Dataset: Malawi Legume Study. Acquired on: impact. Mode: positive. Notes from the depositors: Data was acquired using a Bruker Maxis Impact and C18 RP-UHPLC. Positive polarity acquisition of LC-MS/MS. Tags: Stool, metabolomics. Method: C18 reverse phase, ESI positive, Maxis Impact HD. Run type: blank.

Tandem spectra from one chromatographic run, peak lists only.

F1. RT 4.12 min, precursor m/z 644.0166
644.0100 (100), 641.0078 (13), 641.4914 (8), 602.0308 (5), 210.0992 (4), 582.0190 (4), 215.1386 (4), 227.9478 (4), 602.9561 (3), 546.2878 (3), 609.4062 (3), 513.9672 (3), 422.9360 (3), 179.1086 (3), 252.9993 (3), 625.0264 (3), 119.0866 (2), 341.0746 (2), 382.2930 (2), 619.0895 (2), 217.0600 (2), 105.0389 (2), 487.1899 (2), 100.9497 (2), 267.1888 (2), 361.8584 (2), 640.7305 (2), 182.0832 (2)

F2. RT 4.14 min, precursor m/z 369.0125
247.9319 (100), 369.0136 (51), 341.0052 (47), 246.9186 (45), 311.9312 (42), 349.0164 (42), 297.0438 (41), 323.9537 (40), 348.7928 (40), 348.7009 (38), 351.1891 (38), 367.1512 (37), 261.0303 (36), 360.0017 (36), 303.8983 (34), 325.1698 (33), 342.9910 (33), 344.4243 (33), 187.0736 (32), 359.0093 (32), 136.9736 (30), 322.9689 (30), 329.6891 (30), 236.9388 (29), 352.6508 (29)

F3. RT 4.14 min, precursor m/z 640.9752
602.0225 (100), 637.2172 (49), 305.0652 (47), 630.3262 (47), 517.6066 (46), 144.0167 (45), 346.0722 (42), 502.4374 (42), 533.7770 (42), 635.7761 (42), 486.7710 (41), 498.0322 (39), 187.0625 (38), 269.9722 (38), 558.6108 (38), 375.2640 (37), 522.5079 (37), 617.0481 (37), 438.0687 (36), 329.9281 (34), 346.9848 (34), 336.9612 (33), 441.4208 (33), 182.9594 (32), 246.9855 (32), 387.9074 (32), 143.0060 (30), 288.9280 (30)

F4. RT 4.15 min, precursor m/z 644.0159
644.0112 (100), 602.0246 (22), 641.0082 (12), 641.5078 (12), 298.0040 (7), 284.9611 (6), 455.9841 (6), 582.0203 (6), 369.0264 (5), 234.1175 (4), 190.9986 (4), 603.0272 (4), 285.9433 (4), 467.0156 (4), 618.3616 (4), 630.9775 (4), 599.9780 (4), 633.3275 (4), 149.0477 (4), 198.9716 (4), 312.9421 (4), 351.9676 (4), 457.8462 (4), 575.2369 (4), 482.1212 (4), 244.0250 (4), 641.4276 (4), 233.0024 (3)

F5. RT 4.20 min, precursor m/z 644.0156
644.0138 (100), 641.0080 (21), 602.0162 (13), 637.9720 (8), 558.9056 (7), 641.5146 (6), 589.7659 (6), 641.4701 (6), 185.8933 (5), 570.4786 (5), 603.1008 (5), 615.0203 (5), 174.9894 (5), 288.9301 (5), 319.0022 (5), 532.2380 (5), 187.0632 (5), 211.1191 (5), 394.9606 (5), 601.9586 (5), 228.9196 (4), 492.3289 (4), 547.4175 (4), 316.1112 (4), 373.9651 (4), 443.2718 (4), 277.0999 (4), 520.2410 (4)

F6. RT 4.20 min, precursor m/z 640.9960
602.0195 (100), 475.5291 (35), 622.0217 (29), 549.1271 (28), 243.9411 (27), 86.0980 (24), 413.9710 (22), 197.0316 (22), 304.9832 (22), 220.1663 (20), 322.1325 (20), 483.0046 (20), 632.3527 (20), 338.1072 (19), 519.1227 (19), 617.9587 (19), 193.9665 (17), 391.9227 (17), 467.1335 (17), 468.0316 (17), 522.9750 (17), 584.4583 (17), 553.9838 (17), 185.0544 (16), 231.0453 (16), 310.0144 (16), 317.9928 (16), 327.1295 (16)

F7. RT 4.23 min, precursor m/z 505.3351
505.3355 (100), 265.0899 (7), 227.0212 (6), 399.9490 (6), 170.0692 (5), 462.9838 (5), 86.0977 (5), 311.9734 (5), 372.7731 (5), 393.1786 (5), 272.9343 (5), 499.2572 (5), 242.9412 (5), 337.2013 (5), 426.9006 (5), 203.1574 (4), 385.1971 (4), 458.9859 (4), 232.9631 (4), 247.1856 (4), 279.2314 (4), 295.8882 (4), 362.2644 (4), 363.2690 (4), 391.0364 (4), 188.0331 (4), 287.1339 (4), 355.1187 (4)

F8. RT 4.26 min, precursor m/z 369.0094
322.1872 (100), 254.9251 (97), 196.9191 (95), 89.1153 (92), 225.0058 (92), 348.0128 (92), 207.2069 (87), 207.9548 (87), 191.9595 (84), 117.0943 (79), 347.7482 (76), 247.2438 (74), 318.9956 (74), 360.0042 (74), 268.1093 (71), 315.1642 (71), 347.9505 (71), 247.9314 (68), 250.9125 (68), 206.9292 (66), 242.9304 (66), 287.9849 (66), 309.9489 (66), 348.7142 (66), 190.1661 (63), 198.9662 (63)

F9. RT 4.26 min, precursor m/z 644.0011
644.0099 (100), 641.0071 (21), 602.0233 (14), 641.5101 (9), 552.2161 (8), 518.6675 (7), 505.9430 (6), 531.7019 (6), 204.9739 (6), 436.8969 (6), 538.0147 (6), 557.9952 (6), 637.9780 (6), 510.1145 (5), 559.0214 (5), 181.0982 (5), 505.1814 (5), 120.0800 (5), 206.9664 (5), 393.9703 (5), 131.0771 (5), 187.9435 (5), 214.1615 (5), 388.4431 (5), 139.8811 (5), 484.2980 (5), 490.0208 (5), 514.4263 (5)

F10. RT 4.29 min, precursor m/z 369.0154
349.0142 (100), 285.9515 (90), 247.9311 (78), 348.6592 (69), 101.0607 (66), 253.1672 (62), 359.2077 (60), 348.7076 (59), 317.9556 (57), 348.8494 (56), 243.9405 (50), 348.0093 (47), 191.9645 (46), 339.4041 (43), 253.9420 (41), 317.0146 (41), 319.0353 (41), 126.1270 (40), 347.7010 (40), 271.8963 (38), 299.3157 (38), 328.2190 (38), 132.9274 (37), 233.9691 (37), 246.9171 (37), 167.0242 (35), 238.9310 (35), 270.9414 (35)

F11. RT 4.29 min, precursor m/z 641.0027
641.0073 (100), 602.0267 (58), 562.0112 (46), 608.5161 (43), 397.0024 (39), 569.4485 (38), 582.0197 (29), 136.0590 (27), 249.1468 (27), 543.0851 (26), 282.0058 (25), 331.9622 (25), 231.0932 (24), 390.8179 (23), 434.9795 (23), 328.9983 (22), 638.3493 (22), 248.9550 (21), 329.3296 (21), 391.0518 (21), 415.9760 (21), 597.0468 (21), 210.9164 (21), 279.0420 (21), 359.7657 (21), 424.0618 (21), 547.1652 (21), 603.4137 (21)

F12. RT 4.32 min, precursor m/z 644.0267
640.9981 (100), 602.0247 (35), 308.1393 (24), 429.0709 (24), 317.9991 (21), 618.3332 (20), 201.1207 (19), 185.9509 (18), 469.8018 (18), 179.0096 (17), 559.0932 (17), 212.9174 (16), 330.9428 (16), 518.0074 (16), 204.9450 (16), 429.0120 (16), 583.0363 (16), 479.1665 (15), 498.0640 (15), 542.9665 (15), 555.1660 (15), 484.9657 (15), 541.3907 (15), 551.1086 (15), 554.3010 (15), 582.7585 (15), 200.0899 (14), 329.1960 (14)

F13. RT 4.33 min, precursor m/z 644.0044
641.0007 (100), 602.0297 (48), 476.1157 (36), 451.1535 (35), 429.9151 (32), 476.6947 (32), 562.0069 (32), 268.8855 (30), 461.8577 (29), 589.3444 (29), 275.0167 (29), 385.7284 (29), 460.8843 (29), 617.2742 (28), 641.4745 (28), 159.0948 (26), 188.9784 (26), 217.0784 (26), 282.9893 (26), 475.9703 (26), 417.2463 (24), 516.0323 (24), 165.1047 (23), 285.9674 (23), 307.0210 (23), 307.9683 (23), 555.1488 (23), 178.0195 (21)

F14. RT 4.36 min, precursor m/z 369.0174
358.0049 (100), 349.0062 (68), 212.9140 (56), 247.9285 (55), 254.9263 (52), 348.6612 (46), 285.8636 (44), 298.1980 (44), 161.1366 (43), 286.0059 (42), 309.9474 (42), 246.1301 (35), 252.1237 (35), 331.9229 (33), 338.7373 (33), 344.0019 (33), 147.1097 (32), 298.9183 (32), 186.9682 (31), 322.0406 (31), 330.8638 (31), 339.7113 (31), 345.1342 (31), 348.7653 (31), 353.1211 (31), 331.9457 (30), 338.9580 (30)

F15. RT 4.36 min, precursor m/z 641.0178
602.0246 (100), 288.0493 (52), 540.0184 (36), 361.9108 (35), 415.1825 (35), 473.9601 (33), 341.1490 (32), 172.9579 (31), 349.1826 (29), 357.2229 (29), 397.2483 (29), 322.2110 (27), 451.4307 (27), 409.0297 (26), 258.9251 (25), 210.1419 (24), 623.3413 (24), 168.0795 (23), 209.9069 (23), 447.1426 (23), 503.0069 (23), 517.9963 (23), 298.9138 (22), 581.8979 (22), 623.0464 (22), 239.0430 (21), 365.3617 (21), 414.9544 (21)

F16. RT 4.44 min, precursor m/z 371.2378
371.2407 (100), 247.9354 (87), 349.0059 (87), 338.9867 (79), 354.7405 (62), 355.9535 (48), 141.9939 (45), 227.9616 (41), 313.9384 (40), 330.9511 (40), 274.9415 (39), 288.7014 (39), 339.6841 (38), 127.9848 (37), 245.9329 (36), 330.6704 (35), 353.9635 (34), 369.0144 (34), 167.9361 (33), 330.0927 (33), 206.9713 (32), 208.9238 (32), 223.1323 (32), 266.9391 (31), 297.9939 (31), 316.9835 (31)

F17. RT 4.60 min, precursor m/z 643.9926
641.0071 (100), 602.0208 (61), 583.0670 (32), 642.0297 (31), 139.1193 (28), 582.0242 (27), 641.4839 (27), 642.2607 (26), 203.0121 (25), 414.1760 (24), 241.0107 (23), 596.8585 (23), 159.0816 (22), 594.5503 (21), 127.9882 (21), 281.0407 (21), 281.9280 (20), 310.9918 (20), 529.4746 (19), 573.1143 (19), 640.8413 (19), 104.1054 (19), 489.9121 (19), 629.0994 (19), 263.9210 (18), 467.5394 (18), 562.4081 (18), 99.9901 (17)

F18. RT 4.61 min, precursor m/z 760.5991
184.0717 (100), 124.9992 (21), 185.0777 (19), 615.0255 (11), 645.8647 (11), 635.0594 (9), 657.5541 (9), 718.6117 (9), 613.0776 (8), 705.9755 (8), 722.9263 (8), 342.9952 (7), 140.0704 (7), 716.9935 (7), 739.9631 (7), 117.9956 (7), 218.0634 (7), 423.9822 (7), 526.8411 (7), 720.9871 (7), 343.9837 (7), 405.8971 (7), 120.0796 (6), 321.1399 (6), 171.1121 (6), 269.0363 (6), 423.8525 (6), 439.9720 (6)

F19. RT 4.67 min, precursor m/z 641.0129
562.9929 (100), 582.0348 (98), 196.1017 (95), 592.9493 (85), 538.0219 (76), 212.9181 (73), 546.0285 (73), 547.9487 (73), 204.9353 (71), 322.0657 (71), 541.2443 (71), 639.0052 (71), 225.9247 (68), 295.6747 (68), 529.0181 (68), 185.0763 (66), 602.0452 (66), 224.1306 (63), 602.3012 (63), 622.0348 (61), 534.0981 (59), 565.0447 (59), 638.4385 (59), 369.1393 (56), 456.9908 (54), 641.0151 (54), 618.0944 (51), 172.9449 (49)

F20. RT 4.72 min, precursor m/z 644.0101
644.0142 (100), 641.0037 (11), 602.0117 (6), 578.8696 (6), 540.0115 (6), 575.0112 (6), 518.7902 (5), 528.2517 (5), 321.2091 (5), 618.0306 (5), 287.9887 (4), 456.7851 (4), 596.9893 (4), 600.9874 (4), 308.0620 (4), 478.2532 (4), 582.0268 (4), 251.9744 (4), 607.0103 (4), 253.9481 (4), 428.4601 (4), 477.5419 (4), 510.5012 (4), 264.9349 (3), 415.7698 (3), 588.3480 (3), 616.9799 (3), 229.1486 (3)

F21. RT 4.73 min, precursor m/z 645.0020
642.9869 (100), 644.9945 (91), 643.2573 (67), 337.2290 (54), 624.0345 (49), 457.1536 (46), 596.5986 (46), 402.0128 (45), 622.0284 (45), 642.8580 (42), 308.9776 (41), 494.0849 (41), 228.1762 (39), 453.9951 (39), 542.0042 (39), 509.5732 (38), 359.9076 (36), 504.7474 (36), 565.9344 (36), 582.0546 (36), 618.7947 (36), 641.0113 (36), 337.1027 (35), 459.0461 (35), 497.0161 (35), 285.0627 (33), 335.2182 (33), 477.9880 (33)

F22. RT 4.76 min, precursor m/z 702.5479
644.0150 (100), 184.0732 (27), 563.5392 (12), 342.9453 (9), 341.2948 (9), 340.3006 (9), 633.9492 (9), 463.2836 (8), 619.9236 (8), 124.9977 (8), 143.1174 (8), 500.0603 (8), 561.5142 (8), 151.1464 (8), 613.0625 (8), 630.9806 (8), 465.0433 (7), 611.3435 (7), 223.1381 (7), 571.0382 (7), 287.7513 (6), 637.8972 (6), 197.0852 (6), 329.9452 (6), 405.2217 (6), 429.1960 (6), 248.9243 (6), 328.0237 (6)

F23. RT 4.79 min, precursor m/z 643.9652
602.0203 (100), 518.0045 (46), 603.0140 (44), 641.0002 (38), 228.9149 (35), 547.0210 (35), 510.9339 (34), 605.0784 (34), 609.3107 (34), 337.1198 (33), 530.9616 (33), 642.0219 (32), 206.0531 (31), 217.1500 (31), 283.1508 (31), 331.9360 (31), 441.5100 (31), 461.1364 (31), 325.2083 (29), 390.8915 (29), 582.0353 (29), 316.1695 (27), 393.9724 (27), 415.4975 (27), 575.1430 (27), 349.0070 (26), 570.0042 (26), 624.0944 (26)

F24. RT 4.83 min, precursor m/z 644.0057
644.0104 (100), 641.0131 (16), 599.9777 (15), 293.1186 (13), 442.7094 (13), 602.0223 (11), 86.0940 (9), 149.0584 (9), 641.4907 (9), 566.3245 (8), 343.1209 (8), 448.4808 (8), 528.9031 (8), 581.4767 (8), 265.1444 (8), 535.2872 (8), 639.9705 (8), 168.0027 (7), 169.0845 (7), 529.9143 (7), 640.9743 (7), 641.5230 (7), 287.9530 (7), 297.0002 (7), 330.0968 (7), 416.9572 (7), 430.8497 (7), 625.1439 (7)

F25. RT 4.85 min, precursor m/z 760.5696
184.0734 (100), 690.5143 (6), 695.9691 (4), 573.4412 (4), 511.7325 (3), 321.2508 (3), 164.0676 (3), 226.9366 (3), 233.9046 (3), 695.0750 (3), 466.7469 (3), 623.6475 (3), 353.1679 (3), 604.1443 (3), 310.8533 (2), 675.1742 (2), 356.8532 (2), 502.8029 (2), 573.5048 (2), 705.6200 (2), 388.0190 (2), 519.0145 (2), 545.9896 (2), 569.3910 (2), 653.7330 (2), 733.0406 (2), 758.5176 (2), 429.0841 (2)

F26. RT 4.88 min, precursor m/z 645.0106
645.0095 (100), 94.9361 (76), 444.8339 (65), 622.0233 (58), 203.0369 (53), 642.5302 (53), 257.0126 (50), 535.0703 (50), 544.8521 (50), 214.0825 (48), 483.0184 (48), 495.1963 (48), 246.8752 (44), 304.9942 (41), 641.5099 (41), 163.0212 (39), 230.0399 (39), 331.1796 (39), 410.2049 (39), 484.1340 (39), 522.9506 (39), 487.4590 (38), 399.1684 (36), 420.9618 (36), 570.0401 (36), 603.0464 (36), 334.9308 (35), 525.7552 (33)

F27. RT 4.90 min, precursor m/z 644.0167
644.0132 (100), 641.0051 (16), 641.5001 (7), 603.0229 (5), 640.7983 (5), 221.1362 (5), 202.9685 (4), 592.9242 (4), 449.2744 (4), 598.0433 (4), 210.9174 (4), 307.8795 (4), 623.0878 (4), 89.0609 (3), 272.1595 (3), 289.9354 (3), 409.0854 (3), 465.2515 (3), 615.5223 (3), 592.3440 (3), 255.0249 (3), 344.0581 (3), 457.0338 (3), 507.4185 (3), 621.9535 (3), 622.0204 (3), 641.2292 (3), 328.9991 (3)

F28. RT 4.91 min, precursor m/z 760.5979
184.0733 (100), 185.0773 (13), 184.0380 (6), 730.4133 (6), 660.6014 (5), 601.0076 (4), 410.0227 (4), 700.2272 (4), 157.0453 (3), 241.8738 (3), 447.7354 (3), 455.1004 (3), 676.9839 (3), 724.5407 (3), 179.0114 (3), 611.1970 (3), 658.0561 (3), 246.9164 (3), 517.0066 (3), 571.8163 (3), 729.0374 (3), 287.1444 (3), 518.7709 (3), 86.1006 (3), 445.4374 (3), 124.9804 (3), 368.9770 (3), 539.9974 (3)

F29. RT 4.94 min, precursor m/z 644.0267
641.0067 (100), 642.3343 (60), 603.9846 (48), 171.1149 (45), 641.5070 (45), 421.0250 (44), 302.1199 (41), 571.0855 (37), 483.2794 (36), 424.0774 (34), 187.0640 (32), 187.8688 (32), 473.1127 (32), 542.0029 (32), 641.4280 (32), 260.1570 (31), 407.0195 (31), 544.1175 (31), 602.0440 (30), 180.0598 (29), 511.1925 (29), 468.4885 (28), 519.0275 (28), 435.9802 (26), 533.9606 (26), 488.1937 (25), 504.5980 (25), 641.9839 (25)

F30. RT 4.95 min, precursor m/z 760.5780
184.0735 (100), 760.5856 (22), 136.0771 (5), 185.0777 (4), 304.9149 (3), 502.4722 (3), 686.1835 (3), 198.9391 (3), 377.0436 (3), 194.8858 (3), 186.0880 (3), 376.4593 (3), 692.8817 (3), 158.0757 (3), 199.9962 (3), 208.9293 (3), 288.9301 (3), 465.1948 (3), 678.2900 (3), 443.4073 (2), 548.9218 (2), 126.0548 (2), 127.0064 (2), 267.1178 (2), 166.9816 (2), 354.9042 (2), 393.0315 (2), 501.9887 (2)

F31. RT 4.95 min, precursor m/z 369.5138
247.9289 (100), 285.9545 (82), 360.0195 (68), 297.9828 (53), 332.9401 (53), 224.9767 (52), 358.0200 (52), 337.4072 (48), 338.9997 (48), 173.9723 (44), 181.0877 (44), 114.9788 (43), 297.1167 (43), 212.9171 (42), 248.1481 (40), 250.8940 (40), 133.0893 (39), 229.9214 (39), 198.0556 (38), 288.9776 (36), 296.9545 (36), 113.0390 (35), 155.1016 (35), 161.1309 (34), 136.9892 (32), 210.9214 (32), 230.9940 (32), 227.9356 (31)

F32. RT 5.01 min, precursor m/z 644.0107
644.0088 (100), 641.0053 (8), 640.7949 (7), 393.9165 (6), 156.1017 (6), 535.4907 (6), 545.1881 (6), 393.1510 (6), 630.9061 (6), 620.3838 (5), 620.8912 (5), 99.9843 (5), 459.2371 (5), 350.0418 (5), 390.1918 (5), 641.5201 (5), 269.0233 (4), 333.9368 (4), 505.8976 (4), 514.7869 (4), 416.9981 (4), 479.1684 (4), 570.1365 (4), 510.9361 (4), 599.9467 (4), 151.9790 (4), 332.9276 (4), 388.1326 (4)

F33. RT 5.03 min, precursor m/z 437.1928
437.1865 (100), 395.1647 (13), 136.9341 (10), 170.8618 (10), 427.8142 (10), 273.0466 (9), 412.8607 (9), 357.2265 (9), 231.1771 (9), 361.9855 (9), 136.0058 (8), 412.2380 (8), 343.0467 (8), 398.1633 (7), 399.7779 (7), 435.2103 (7), 221.0342 (6), 402.2097 (6), 406.4625 (6), 339.2122 (6), 377.2202 (6), 392.7646 (5)

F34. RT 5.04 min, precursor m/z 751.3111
437.1939 (100), 438.1937 (53), 437.1515 (12), 361.2775 (8), 611.5221 (7), 706.9998 (7), 455.2397 (7), 471.1621 (7), 437.8072 (7), 220.0147 (6), 610.9171 (6), 663.0395 (6), 197.0004 (6), 684.9603 (6), 83.0211 (6), 203.1782 (6), 247.0219 (6), 264.9510 (6), 307.9113 (6), 337.1079 (6), 437.1151 (6), 471.4346 (6), 627.0925 (6), 720.8665 (6), 227.9182 (5), 262.9101 (5), 304.0209 (5), 307.3060 (5)

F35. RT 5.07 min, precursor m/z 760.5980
184.0734 (100), 760.5895 (48), 185.0824 (5), 622.0419 (5), 602.0281 (4), 719.0795 (4), 86.0965 (4), 160.9647 (3), 349.0964 (3), 670.4902 (3), 169.0163 (3), 469.0062 (3), 534.7679 (3), 758.5536 (3), 641.4256 (3), 181.1050 (3), 307.0335 (3), 352.9646 (3), 383.1026 (3), 580.6559 (3), 717.9895 (3), 174.0340 (2), 439.2032 (2), 480.9312 (2), 539.4120 (2), 757.5406 (2), 235.9325 (2), 387.9871 (2)

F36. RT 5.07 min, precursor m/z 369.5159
247.9317 (100), 287.9492 (64), 161.9867 (61), 350.0042 (56), 313.9439 (49), 311.9474 (45), 344.9737 (44), 351.2655 (44), 348.7182 (43), 227.9335 (39), 212.9162 (38), 348.4029 (38), 347.2107 (35), 269.9533 (34), 268.2566 (32), 272.0141 (32), 285.0670 (32), 309.0145 (32), 299.1997 (31), 309.9550 (31), 310.9307 (31), 311.9688 (31), 359.9959 (31)

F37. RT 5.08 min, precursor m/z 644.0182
644.0134 (100), 642.5165 (13), 602.0167 (10), 641.0068 (5), 499.2057 (5), 620.0934 (5), 641.5067 (5), 99.9876 (4), 622.1437 (4), 387.2134 (3), 141.0699 (3), 478.8047 (3), 610.3147 (3), 407.9548 (3), 541.9960 (3), 569.5571 (3), 143.0386 (3), 543.3326 (3), 488.4106 (3), 549.9535 (3), 569.4755 (3), 588.9449 (3), 598.1989 (3), 302.8373 (3), 438.1578 (3), 511.1209 (3), 516.4141 (3), 538.0253 (3)

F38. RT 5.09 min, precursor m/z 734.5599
184.0747 (100), 734.5658 (25), 644.0200 (16), 622.0341 (15), 175.0855 (10), 321.2594 (10), 613.2667 (9), 558.8112 (9), 646.9197 (9), 377.0026 (9), 608.6225 (9), 651.4502 (8), 671.0073 (8), 727.6204 (8), 249.9079 (8), 379.8598 (8), 391.9855 (8), 479.2343 (8), 350.9934 (7), 374.2281 (7), 202.0720 (7), 213.0340 (7), 319.0302 (7), 666.7531 (7), 688.0753 (7), 531.9326 (6), 693.0244 (6), 124.9951 (6)

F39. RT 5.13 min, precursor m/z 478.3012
339.2899 (100), 337.2733 (48), 466.0561 (13), 340.2916 (12), 299.8493 (11), 154.8929 (10), 217.0762 (10), 338.7203 (10), 81.0718 (9), 189.1275 (9), 339.2551 (9), 223.9805 (9), 225.0189 (9), 284.0756 (9), 424.0251 (9), 472.7815 (8), 369.1325 (8), 429.0130 (8), 439.8764 (8), 424.1789 (7), 136.9212 (7), 198.0605 (7), 330.9493 (7), 375.2393 (7), 149.1303 (7), 337.1970 (7), 392.0853 (7), 179.0058 (6)

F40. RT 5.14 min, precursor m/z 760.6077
184.0731 (100), 185.0783 (6), 124.9999 (3), 449.4900 (2), 429.0061 (2), 692.9489 (2), 622.0323 (2), 377.8701 (2), 475.2496 (2), 477.2324 (2), 293.0349 (2), 405.2823 (2), 361.2761 (1), 365.1440 (1), 366.1452 (1), 689.3542 (1), 186.0833 (1), 206.9591 (1), 302.1193 (1), 392.9979 (1), 513.0068 (1), 607.2000 (1), 653.2610 (1), 679.5787 (1), 362.8517 (1), 403.1060 (1), 411.0942 (1), 474.2436 (1)

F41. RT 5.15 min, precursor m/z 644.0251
641.0071 (100), 442.6870 (51), 412.9908 (49), 261.1477 (44), 563.7232 (44), 588.5946 (44), 184.0772 (42), 549.0335 (42), 417.9366 (39), 454.5535 (39), 427.1053 (38), 549.2177 (38), 526.5083 (36), 621.3048 (36), 149.0623 (35), 187.0325 (35), 589.1638 (35), 244.8306 (34), 536.7707 (34), 86.0913 (31), 475.2247 (30), 263.0075 (29), 329.9514 (29), 360.9081 (27), 522.0106 (27), 183.0041 (26), 240.1930 (26), 395.9769 (26)

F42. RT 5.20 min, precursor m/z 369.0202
247.9303 (100), 349.0008 (100), 243.1812 (71), 358.0069 (71), 350.0029 (69), 347.9925 (62), 282.2278 (61), 311.9456 (59), 339.7450 (57), 360.0075 (57), 308.3128 (54), 357.0189 (52), 310.2628 (48), 328.9955 (48), 207.1279 (44), 212.9132 (44), 214.8979 (44), 242.1004 (44), 315.0268 (44), 339.2256 (44), 247.0456 (43), 149.9863 (41), 175.0704 (41), 347.0412 (41), 348.7315 (39), 355.9492 (39)

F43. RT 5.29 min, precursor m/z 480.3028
339.2909 (100), 340.2929 (24), 337.2774 (18), 338.2805 (10), 339.2494 (8), 337.2285 (5), 434.0539 (5), 81.0716 (4), 163.0163 (4), 316.2794 (4), 361.3828 (4), 286.9268 (4), 116.9854 (4), 438.5062 (4), 443.2979 (4), 341.2888 (4), 440.4271 (4), 149.1349 (4), 173.0166 (4), 209.0034 (4), 278.8961 (4), 308.2902 (4), 450.5009 (4), 165.1681 (3), 432.8708 (3), 293.0400 (3), 405.9356 (3), 429.0062 (3)

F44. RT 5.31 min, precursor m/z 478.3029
339.2909 (100), 337.2754 (27), 340.2847 (12), 83.0884 (12), 327.9968 (12), 95.0885 (9), 341.2993 (8), 340.3125 (8), 208.0282 (8), 252.8585 (8), 396.8314 (8), 111.0722 (7), 392.1886 (7), 296.0509 (7), 411.8843 (7), 411.9710 (7), 399.3994 (7), 416.0782 (7), 189.9049 (6), 442.1984 (6), 469.1388 (6), 226.0191 (6), 435.1657 (6), 109.1035 (5), 135.1171 (5), 429.5248 (5), 338.2893 (5), 406.0150 (5)

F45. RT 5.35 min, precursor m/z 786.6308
184.0734 (100), 784.5876 (13), 214.0808 (9), 783.5679 (7), 372.2743 (6), 185.0595 (5), 628.6662 (5), 381.2859 (5), 577.5256 (4), 613.7732 (4), 782.5663 (4), 783.9870 (4), 600.5138 (4), 273.0609 (3), 403.8293 (3), 622.0416 (3), 323.0751 (3), 783.6143 (3), 362.8715 (3), 767.0196 (3), 293.2025 (3), 472.7711 (3), 558.1541 (3), 633.0168 (3), 601.5249 (3), 721.9144 (3), 502.2408 (3), 550.8685 (3)

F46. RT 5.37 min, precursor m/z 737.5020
184.0743 (100), 737.5002 (61), 734.5727 (43), 735.5784 (25), 735.0145 (11), 390.9685 (10), 545.7350 (10), 732.0614 (8), 670.7950 (8), 292.7032 (7), 580.2585 (7), 185.9864 (7), 215.1359 (7), 663.0392 (7), 185.0688 (7), 504.9651 (7), 215.9958 (7), 339.9097 (7), 418.0825 (7), 287.2840 (6), 184.1120 (6), 476.2237 (6), 688.7017 (6), 444.8679 (6), 552.9835 (6), 708.7594 (6), 734.4997 (6), 176.0828 (5)

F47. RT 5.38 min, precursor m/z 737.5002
737.5067 (100), 184.0743 (98), 735.5721 (30), 735.6083 (21), 734.5740 (20), 639.8124 (8), 568.8328 (7), 623.0409 (7), 494.9843 (7), 735.5002 (7), 127.0028 (6), 168.1185 (6), 671.2089 (6), 186.0627 (6), 306.2801 (6), 427.0182 (6), 643.2448 (5), 291.9438 (5), 711.0203 (5), 258.1141 (5), 337.2742 (5), 425.7866 (5), 567.7266 (5), 323.0327 (5), 515.2437 (5), 528.1664 (5), 578.5858 (5), 686.7142 (5)

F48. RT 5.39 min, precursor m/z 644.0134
644.0093 (100), 245.0475 (8), 641.0046 (8), 248.8338 (7), 229.9606 (6), 528.7637 (6), 352.1883 (5), 216.0488 (5), 331.1994 (5), 436.1277 (5), 599.1068 (5), 197.1276 (5), 458.0256 (5), 574.2017 (5), 328.2012 (4), 395.7480 (4), 439.2438 (4), 519.2172 (4), 641.4980 (4), 261.0314 (4), 449.1420 (4), 115.0411 (4), 182.0943 (4), 337.0969 (4), 473.1922 (4), 215.1417 (4), 617.9412 (4), 463.1579 (4)

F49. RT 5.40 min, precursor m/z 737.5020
737.4985 (100), 184.0729 (40), 734.5732 (13), 735.5894 (8), 395.6977 (4), 680.4930 (3), 643.9611 (3), 644.0064 (3), 687.9793 (3), 379.6754 (3), 734.6529 (3), 245.0059 (3), 504.3411 (3), 674.5212 (3), 688.9907 (3), 348.4028 (3), 717.0583 (3), 186.0748 (2), 468.0129 (2), 250.8794 (2), 254.9366 (2), 261.1503 (2), 332.0591 (2), 683.5479 (2), 245.1379 (2), 622.0488 (2), 651.9052 (2), 685.3032 (2)

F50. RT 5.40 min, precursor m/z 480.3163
339.2904 (100), 340.2926 (32), 337.2697 (14), 265.2493 (8), 105.0741 (7), 189.9669 (7), 97.1051 (6), 426.0604 (6), 247.2433 (6), 460.2271 (6), 311.2823 (6), 424.0784 (5), 83.0891 (5), 459.7249 (5), 165.0889 (5), 478.2788 (5), 338.2671 (4), 339.2029 (4), 452.3330 (4), 125.0980 (4), 333.0253 (4), 438.2702 (4), 85.1015 (4), 299.2594 (4), 307.2761 (4), 457.1370 (4), 239.0513 (4), 116.0583 (4)

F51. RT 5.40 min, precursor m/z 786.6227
184.0730 (100), 185.0774 (20), 784.5849 (12), 186.0757 (6), 782.6302 (6), 723.4856 (6), 783.5771 (6), 784.5179 (4), 686.5712 (4), 727.7551 (4), 286.9804 (4), 429.1886 (4), 609.3857 (4), 640.9616 (4), 204.9466 (4), 408.4937 (4), 231.1656 (4), 740.4872 (4), 782.5597 (4), 472.2812 (3), 670.8835 (3), 762.9965 (3), 302.9589 (3), 325.3810 (3), 503.1816 (3), 577.5187 (3), 309.0737 (3), 457.0327 (3)
